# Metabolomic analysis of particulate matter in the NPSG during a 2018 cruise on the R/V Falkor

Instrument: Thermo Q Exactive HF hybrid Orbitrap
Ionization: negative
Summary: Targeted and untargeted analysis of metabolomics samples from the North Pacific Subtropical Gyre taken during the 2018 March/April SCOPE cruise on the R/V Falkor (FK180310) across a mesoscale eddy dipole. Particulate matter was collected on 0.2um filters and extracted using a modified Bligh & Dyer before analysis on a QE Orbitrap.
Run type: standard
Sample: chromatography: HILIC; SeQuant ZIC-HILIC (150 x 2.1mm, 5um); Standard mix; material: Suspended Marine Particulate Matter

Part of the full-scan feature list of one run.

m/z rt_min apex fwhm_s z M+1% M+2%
61.008 4.39 1.5e5 15 - - -
80.011 4.39 1.1e5 17 - - -
229.108 4.39 1.0e5 8 - - -
60.974 4.40 1.7e5 5 - - -
83.049 4.40 1.0e5 6 - - -
61.010 4.42 1.6e5 9 - - -
91.029 4.43 7.0e5 25 - - -
76.969 4.43 4.9e5 116 - - -
95.024 4.43 2.1e5 17 - - -
125.035 4.43 1.3e5 20 - - -
331.140 4.43 1.0e5 9 - - -
363.167 4.45 1.4e5 10 - - -
214.080 4.45 1.2e5 18 - - -
227.299 4.48 2.2e5 66 - - -
113.060 4.51 1.7e5 111 - - -
261.135 4.51 1.1e5 12 - - -
136.076 4.52 1.6e5 49 - - -
145.051 4.54 7.1e5 4 - - -
82.040 4.54 6.9e5 10 - - -
92.024 4.54 6.1e5 5 - - -
68.013 4.54 4.9e5 5 - - -
148.051 4.54 4.5e5 11 - - -
163.062 4.54 3.9e5 13 - - -
99.019 4.54 3.0e5 11 - - -
134.071 4.54 1.9e5 8 - - -
305.125 4.54 1.4e5 26 - - -
257.140 4.55 1.6e5 40 - - -
373.187 4.55 1.1e5 8 - - -
226.054 4.55 1.0e5 8 - - -
189.113 4.55 9.8e4 15 - - -
157.015 4.57 1.2e5 13 - - -
243.088 4.57 1.1e5 10 - - -
118.040 4.58 4.1e5 5 - - -
131.035 4.58 3.7e5 7 - - -
136.051 4.58 3.4e5 9 - - -
61.027 4.58 3.2e5 36 - - -
144.056 4.58 2.1e5 12 - - -
75.008 4.58 2.0e5 55 - - -
90.009 4.58 1.5e5 5 - - -
93.008 4.58 1.4e5 6 - - -
165.077 4.58 1.4e5 5 - - -
137.035 4.58 1.3e5 16 - - -
157.086 4.58 1.1e5 12 - - -
182.996 4.60 2.4e5 22 - - -
141.001 4.60 1.1e5 6 - - -
60.967 4.61 7.0e5 14 - - -
426.839 4.61 1.3e5 9 - - -
283.119 4.61 1.0e5 7 - - -
256.947 4.63 9.8e4 5 - - -
151.039 4.66 1.4e5 12 - - -
60.869 4.68 4.3e5 10 - - -
319.140 4.68 1.2e5 10 - - -
103.039 4.68 9.9e4 4 - - -
64.000 4.69 1.5e5 14 - - -
147.067 4.71 2.4e5 16 - - -
108.019 4.71 1.6e5 8 - - -
331.140 4.71 1.3e5 13 - - -
72.016 4.71 1.3e5 12 - - -
152.038 4.72 1.8e5 15 - - -
331.177 4.72 1.2e5 16 - - -
335.172 4.74 2.3e5 144 - - -
247.119 4.75 1.5e5 10 - - -
61.002 4.77 5.6e5 9 - - -
243.062 4.77 2.7e5 20 - - -
72.992 4.77 1.1e5 5 - - -
61.009 4.78 1.7e5 11 - - -
154.087 4.78 1.1e5 8 - - -
120.056 4.80 6.7e5 12 - - -
105.045 4.80 5.3e5 12 - - -
157.051 4.80 4.8e5 13 - - -
121.051 4.80 4.6e5 12 - - -
163.062 4.80 3.4e5 12 - - -
119.060 4.80 1.7e5 12 - - -
315.146 4.80 1.5e5 49 - - -
148.051 4.81 4.5e5 11 - - -
150.066 4.81 4.0e5 18 - - -
110.035 4.81 3.4e5 7 - - -
186.078 4.81 3.2e5 5 - - -
136.051 4.81 3.1e5 12 - - -
198.078 4.81 3.0e5 7 - - -
107.024 4.81 2.8e5 11 - - -
147.067 4.81 2.7e5 20 - - -
173.082 4.81 2.6e5 6 - - -
162.067 4.81 2.6e5 9 - - -
149.046 4.81 2.0e5 12 - - -
180.093 4.81 2.0e5 16 - - -
121.040 4.81 1.2e5 16 - - -
61.027 4.83 2.5e5 14 - - -
166.017 4.83 1.6e5 18 - - -
306.058 4.83 1.6e5 15 - - -
157.086 4.83 1.3e5 26 - - -
68.013 4.84 5.4e5 6 - - -
92.024 4.84 5.3e5 7 - - -
60.967 4.84 5.2e5 15 - - -
111.055 4.84 2.6e5 9 - - -
108.019 4.84 1.9e5 8 - - -
125.035 4.84 1.6e5 21 - - -
96.008 4.84 1.6e5 14 - - -
345.156 4.84 1.6e5 8 - - -
97.040 4.84 1.4e5 11 - - -
127.050 4.84 1.1e5 7 - - -
172.007 4.86 6.0e5 15 - - -
245.103 4.86 2.3e5 30 - - -
108.056 4.86 1.7e5 5 - - -
60.978 4.86 1.6e5 5 - - -
134.981 4.86 1.5e5 31 - - -
199.134 4.86 1.0e5 12 - - -
134.071 4.87 1.3e5 8 - - -
72.992 4.87 1.3e5 12 - - -
229.144 4.87 1.1e5 15 - - -
301.130 4.89 1.3e5 14 - - -
363.167 4.89 1.0e5 14 - - -
280.265 4.89 1.0e5 7 - - -
60.957 4.90 2.7e5 17 - - -
93.008 4.92 1.8e5 15 - - -
239.140 4.92 1.2e5 13 - - -
153.091 4.92 1.0e5 13 - - -
171.067 4.93 5.7e5 4 - - -
131.035 4.93 5.5e5 4 - - -
130.040 4.93 5.5e5 6 - - -
118.040 4.93 4.4e5 11 - - -
159.066 4.93 3.9e5 19 - - -
134.035 4.93 3.8e5 15 - - -
107.043 4.93 3.6e5 13 - - -
133.051 4.93 3.5e5 14 - - -
122.035 4.93 2.7e5 14 - - -
225.089 4.93 2.0e5 15 - - -
187.062 4.93 1.9e5 18 - - -
61.027 4.95 3.2e5 69 - - -
146.071 4.95 1.8e5 12 - - -
61.008 4.95 1.5e5 23 - - -
136.076 4.95 1.1e5 15 - - -
103.039 4.95 1.1e5 26 - - -
89.023 4.96 1.3e5 16 - - -
60.967 4.98 7.1e5 5 - - -
263.114 4.98 1.4e5 26 - - -
146.024 4.98 1.4e5 74 - - -
100.039 4.98 1.1e5 16 - - -
278.133 4.99 1.2e5 15 - - -
60.977 5.02 1.3e5 8 - - -
60.957 5.05 3.0e5 31 - - -
122.035 5.05 2.2e5 8 - - -
241.108 5.05 1.6e5 21 - - -
217.836 5.07 1.4e5 14 - - -
215.045 5.09 1.8e5 6 - - -
316.740 5.09 1.5e5 10 - - -
215.837 5.10 3.8e5 9 - - -
227.295 5.12 1.7e5 31 - - -
375.203 5.13 1.6e5 208 - - -
199.097 5.13 1.3e5 74 - - -
155.071 5.15 1.8e5 84 - - -
243.087 5.15 1.7e5 15 - - -
305.125 5.15 1.1e5 21 - - -
238.949 5.15 1.0e5 26 - - -
331.177 5.18 1.2e5 59 - - -
169.086 5.19 1.2e5 7 - - -
164.071 5.21 3.0e5 19 - - -
233.191 5.21 1.1e5 17 - - -
299.150 5.21 1.0e5 18 - - -
92.049 5.22 1.0e5 7 - - -
96.976 5.24 1.7e5 47 - - -
391.198 5.24 1.5e5 104 - - -
199.134 5.25 1.0e5 6 - - -
431.099 5.25 9.8e4 8 - - -
103.039 5.27 1.0e5 24 - - -
84.008 5.28 2.0e5 22 - - -
121.051 5.30 7.7e5 5 - - -
118.040 5.30 7.6e5 4 - - -
68.013 5.30 7.3e5 4 - - -
136.051 5.30 7.2e5 4 - - -
133.051 5.30 7.0e5 4 - - -
123.055 5.30 6.9e5 7 - - -
60.870 5.30 6.8e5 37 - - -
147.067 5.30 6.7e5 5 - - -
150.066 5.30 6.5e5 4 - - -
163.062 5.30 6.5e5 4 - - -
157.051 5.30 6.3e5 4 - - -
122.035 5.30 6.2e5 4 - - -
65.997 5.30 6.2e5 12 - - -
186.078 5.30 6.0e5 15 - - -
124.051 5.30 6.0e5 4 - - -
159.066 5.30 5.7e5 5 - - -
198.078 5.30 5.2e5 8 - - -
107.024 5.30 4.5e5 4 - - -
162.067 5.30 4.4e5 9 - - -
175.062 5.30 4.3e5 4 - - -
99.019 5.30 4.3e5 5 - - -
146.072 5.30 4.0e5 8 - - -
189.077 5.30 3.9e5 5 - - -
96.056 5.30 3.9e5 4 - - -
149.046 5.30 3.5e5 5 - - -
134.071 5.30 3.3e5 5 - - -
90.009 5.30 2.8e5 8 - - -
121.040 5.30 2.8e5 11 - - -
161.046 5.30 2.8e5 16 - - -
125.035 5.30 2.8e5 18 - - -
135.055 5.30 2.7e5 9 - - -
97.040 5.30 2.6e5 5 - - -
135.067 5.30 2.4e5 9 - - -
98.024 5.30 2.2e5 11 - - -
